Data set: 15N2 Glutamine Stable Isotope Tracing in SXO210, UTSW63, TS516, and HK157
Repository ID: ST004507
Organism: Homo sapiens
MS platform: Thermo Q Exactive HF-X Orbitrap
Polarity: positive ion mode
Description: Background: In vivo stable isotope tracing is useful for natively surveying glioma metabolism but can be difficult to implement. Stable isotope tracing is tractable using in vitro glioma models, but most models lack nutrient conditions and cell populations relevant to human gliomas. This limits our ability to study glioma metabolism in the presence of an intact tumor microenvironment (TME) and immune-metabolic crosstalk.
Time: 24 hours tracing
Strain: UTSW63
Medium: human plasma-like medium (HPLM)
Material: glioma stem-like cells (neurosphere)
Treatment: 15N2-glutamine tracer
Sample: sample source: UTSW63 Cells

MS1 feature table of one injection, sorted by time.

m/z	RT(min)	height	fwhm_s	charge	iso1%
513.318	1.10	2.2e5	3	-	-
590.424	1.10	2.0e5	8	-	-
562.843	1.10	1.9e5	12	-	-
498.308	1.10	1.7e5	7	-	-
300.858	1.10	1.4e5	14	-	-
300.861	1.10	1.1e5	6	-	-
211.168	1.12	2.4e5	5	-	-
421.258	1.12	2.1e5	7	-	-
733.618	1.12	1.9e5	6	-	-
572.020	1.12	1.5e5	13	-	-
540.328	1.12	1.5e5	15	-	-
546.399	1.12	1.4e5	7	-	-
328.320	1.12	1.3e5	20	-	-
677.557	1.12	1.2e5	20	-	-
502.371	1.12	1.0e5	7	-	-
814.684	1.13	2.5e5	13	1	51
738.445	1.13	2.4e5	9	-	-
399.245	1.13	2.2e5	10	-	-
456.403	1.13	2.0e5	14	-	-
782.471	1.13	1.8e5	10	2	57
183.077	1.13	1.8e5	7	-	-
445.286	1.13	1.5e5	8	-	-
118.065	1.13	1.4e5	10	-	-
163.132	1.13	1.3e5	8	-	-
696.435	1.13	1.2e5	14	-	-
356.351	1.15	2.4e5	18	-	-
648.377	1.15	2.3e5	18	-	-
606.869	1.15	2.0e5	14	-	-
675.542	1.15	1.8e5	17	-	-
214.179	1.15	1.7e5	13	-	-
242.247	1.15	1.6e5	27	-	-
332.278	1.15	1.5e5	22	-	-
707.594	1.15	1.3e5	18	-	-
97.064	1.15	1.3e5	9	-	-
423.274	1.15	8.9e4	13	-	-
454.387	1.17	2.5e5	20	1	28
114.066	1.17	2.0e5	9	-	-
692.404	1.17	2.0e5	17	-	-
357.234	1.17	1.8e5	9	-	-
560.325	1.17	1.7e5	27	-	-
90.091	1.17	1.7e5	8	-	-
651.396	1.17	1.6e5	14	-	-
86.060	1.17	1.6e5	28	-	-
175.147	1.17	1.4e5	14	-	-
374.362	1.17	1.2e5	12	-	-
540.830	1.17	1.2e5	12	-	-
286.309	1.17	8.7e4	7	-	-
607.555	1.17	7.9e4	14	-	-
372.346	1.17	7.2e4	25	-	-
842.588	1.19	1.9e5	29	-	-
738.947	1.19	1.8e5	9	-	-
522.595	1.19	1.3e5	13	-	-
261.132	1.19	1.3e5	12	-	-
736.431	1.19	1.2e5	10	-	-
840.572	1.19	1.1e5	29	-	-
804.484	1.19	1.1e5	9	-	-
629.382	1.19	9.8e4	7	-	-
190.125	1.19	7.2e4	15	-	-
655.564	1.21	1.7e5	16	1	57
760.459	1.21	1.4e5	14	-	-
452.372	1.21	1.1e5	10	-	-
906.604	1.21	1.0e5	13	-	-
251.184	1.21	9.7e4	9	-	-
674.509	1.21	8.9e4	10	-	-
887.561	1.21	8.9e4	21	-	-
424.341	1.21	8.8e4	29	-	-
359.370	1.21	7.4e4	13	-	-
788.541	1.23	1.6e5	8	-	-
131.162	1.23	1.6e5	29	-	-
301.292	1.23	1.1e5	12	-	-
653.412	1.23	9.0e4	6	-	-
224.852	1.25	1.6e5	13	-	-
401.344	1.25	9.0e4	24	-	-
477.308	1.25	8.2e4	16	-	-
325.247	1.25	8.0e4	10	-	-
128.107	1.25	6.0e4	47	-	-
604.351	1.27	2.2e5	20	-	-
815.560	1.27	1.3e5	13	-	-
121.101	1.27	7.7e4	6	-	-
523.357	1.29	2.2e5	44	-	-
398.325	1.29	1.7e5	37	-	-
516.300	1.29	1.6e5	19	-	-
546.353	1.29	1.2e5	12	-	-
99.091	1.29	1.1e5	6	-	-
739.448	1.29	7.3e4	10	-	-
246.151	1.29	6.8e4	10	-	-
544.345	1.29	6.5e4	12	-	-
427.359	1.31	1.8e5	25	-	-
318.299	1.31	1.2e5	27	-	-
876.797	1.31	8.0e4	24	-	-
902.814	1.31	7.2e4	12	-	-
326.377	1.33	2.0e5	20	-	-
443.231	1.33	1.7e5	50	1	42
741.526	1.33	7.4e4	22	-	-
216.195	1.33	6.8e4	8	-	-
472.274	1.35	9.0e4	18	-	-
415.252	1.35	8.9e4	14	-	-
105.069	1.35	5.6e4	7	-	-
371.226	1.37	1.6e5	13	-	-
361.365	1.37	9.5e4	23	-	-
331.339	1.37	9.0e4	9	-	-
136.086	1.37	8.7e4	8	-	-
290.177	1.37	5.9e4	13	-	-
839.561	1.37	5.3e4	12	-	-
156.138	1.38	1.5e5	16	-	-
399.357	1.38	8.3e4	33	-	-
290.278	1.38	7.7e4	10	-	-
213.159	1.38	5.0e4	15	-	-
729.523	1.38	4.9e4	10	-	-
327.200	1.40	2.3e5	14	-	-
124.086	1.40	1.6e5	14	-	-
290.361	1.40	6.3e4	14	-	-
295.102	1.40	6.2e4	13	-	-
286.309	1.40	4.9e4	16	-	-
316.265	1.42	7.3e4	14	-	-
799.602	1.42	4.9e4	14	-	-
748.524	1.42	4.3e4	13	-	-
766.570	1.42	3.3e4	8	-	-
198.127	1.44	2.5e5	20	-	-
284.177	1.44	7.2e4	10	-	-
302.304	1.44	6.9e4	18	-	-
771.510	1.44	5.0e4	15	-	-
348.721	1.44	4.2e4	6	-	-
468.242	1.46	2.4e5	21	-	-
186.112	1.46	2.3e5	10	-	-
482.235	1.46	1.2e5	22	-	-
525.373	1.46	9.4e4	35	-	-
304.287	1.46	7.7e4	15	-	-
658.583	1.46	4.8e4	5	-	-
341.304	1.46	4.6e4	8	-	-
726.502	1.46	3.7e4	20	-	-
473.197	1.48	1.5e5	17	-	-
116.070	1.48	1.1e5	16	-	-
140.106	1.48	7.4e4	42	-	-
544.337	1.48	5.8e4	32	-	-
153.091	1.48	5.6e4	10	-	-
275.276	1.50	2.1e5	39	-	-
167.106	1.50	7.3e4	13	-	-
304.203	1.50	5.7e4	8	-	-
776.556	1.50	5.4e4	17	-	-
100.075	1.52	2.5e5	13	-	-
113.107	1.52	1.8e5	14	-	-
466.327	1.52	7.5e4	40	-	-
296.294	1.52	5.8e4	18	-	-
113.115	1.52	5.1e4	42	-	-
285.093	1.52	4.5e4	12	-	-
329.315	1.54	1.3e5	20	-	-
340.393	1.54	8.8e4	14	-	-
277.104	1.54	6.2e4	7	-	-
133.085	1.54	6.0e4	17	-	-
825.557	1.54	5.9e4	17	-	-
96.044	1.54	4.2e4	14	-	-
224.851	1.56	1.3e5	22	-	-
504.306	1.56	9.8e4	45	-	-
108.080	1.56	7.4e4	31	-	-
431.084	1.56	6.3e4	8	-	-
355.069	1.56	4.7e4	9	-	-
130.086	1.56	4.0e4	15	-	-
268.262	1.58	2.1e5	27	-	-
502.290	1.58	1.2e5	33	-	-
304.247	1.58	1.1e5	23	-	-
313.365	1.58	8.5e4	25	-	-
828.512	1.58	8.3e4	30	-	-
317.242	1.58	6.4e4	14	-	-
361.272	1.58	6.1e4	25	-	-
136.112	1.58	4.6e4	22	-	-
799.542	1.60	1.1e5	31	-	-
254.210	1.60	9.6e4	15	-	-
832.581	1.60	4.2e4	8	-	-
494.322	1.62	2.1e5	45	-	-
231.250	1.62	1.4e5	30	-	-
826.569	1.62	7.4e4	21	-	-
159.112	1.62	6.9e4	15	-	-
282.278	1.62	6.5e4	44	-	-
202.216	1.62	4.3e4	9	-	-
106.065	1.62	3.6e4	12	-	-
217.104	1.64	2.1e5	9	-	-
150.112	1.64	1.3e5	66	-	-
117.102	1.64	1.1e5	61	-	-
272.221	1.64	7.2e4	16	-	-
233.077	1.64	5.9e4	6	-	-
212.148	1.65	1.7e5	8	-	-
371.325	1.65	1.6e5	39	-	-
146.081	1.65	7.3e4	14	-	-
78.955	1.65	7.0e4	7	-	-
96.080	1.65	6.0e4	9	-	-
284.294	1.65	5.6e4	35	-	-
472.274	1.65	4.3e4	9	-	-
372.309	1.67	1.2e5	36	-	-
269.017	1.67	7.3e4	16	-	-
206.102	1.67	7.0e4	8	-	-
87.055	1.67	5.9e4	61	-	-
204.105	1.67	4.8e4	5	-	-
288.288	1.69	4.2e4	8	-	-
386.398	1.69	3.7e4	22	-	-
584.856	1.69	3.0e4	14	-	-
304.399	1.71	1.7e5	20	-	-
813.542	1.71	5.3e4	6	-	-
743.539	1.71	3.8e4	22	-	-
114.037	1.73	2.0e5	9	-	-
